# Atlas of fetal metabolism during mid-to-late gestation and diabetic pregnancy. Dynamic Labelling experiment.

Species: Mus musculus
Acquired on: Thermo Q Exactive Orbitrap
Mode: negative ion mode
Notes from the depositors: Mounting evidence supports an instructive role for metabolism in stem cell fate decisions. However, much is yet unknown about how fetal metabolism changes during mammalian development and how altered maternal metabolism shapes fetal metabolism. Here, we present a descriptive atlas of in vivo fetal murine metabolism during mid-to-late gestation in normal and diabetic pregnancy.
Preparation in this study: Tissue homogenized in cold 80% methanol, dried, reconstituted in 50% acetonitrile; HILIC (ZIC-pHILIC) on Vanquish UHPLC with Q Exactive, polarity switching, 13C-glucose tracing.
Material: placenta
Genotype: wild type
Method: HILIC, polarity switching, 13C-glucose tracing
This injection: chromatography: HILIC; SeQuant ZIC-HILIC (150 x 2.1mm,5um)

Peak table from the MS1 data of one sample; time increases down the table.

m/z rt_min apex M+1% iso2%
218.102 4.04 7.7e4 - -
176.055 4.04 7.2e4 17 -
195.043 4.04 6.2e4 - -
189.087 4.04 4.0e4 - -
267.059 4.04 3.7e4 - -
130.078 4.04 3.5e4 - -
121.050 4.04 3.0e4 - -
411.125 4.04 2.6e4 - -
316.175 4.04 1.9e4 - -
199.071 4.04 1.6e4 - -
200.055 4.04 1.6e4 - -
179.065 4.04 1.5e4 - -
162.066 4.04 1.4e4 - -
245.077 4.10 2.2e5 9 -
279.038 4.10 1.2e5 12 31
198.112 4.10 7.4e4 - -
262.976 4.10 4.1e4 - -
302.969 4.10 3.4e4 - -
135.065 4.10 3.2e4 - -
236.997 4.10 3.1e4 - -
253.049 4.10 3.1e4 - -
140.985 4.10 3.0e4 - -
174.039 4.10 2.8e4 - -
390.114 4.10 2.7e4 - -
206.005 4.10 2.6e4 - -
447.208 4.10 2.5e4 - -
134.022 4.10 2.4e4 - -
295.973 4.10 2.0e4 - -
128.029 4.10 1.9e4 - -
214.970 4.10 1.5e4 - -
209.053 4.10 1.5e4 - -
210.043 4.10 1.5e4 - -
346.055 4.10 1.5e4 - -
109.940 4.10 1.3e4 - -
168.065 4.10 1.2e4 - -
231.097 4.10 1.1e4 - -
293.897 4.10 1.0e4 - -
130.080 4.15 8.9e4 - -
204.912 4.15 8.7e4 - -
144.029 4.15 8.4e4 - -
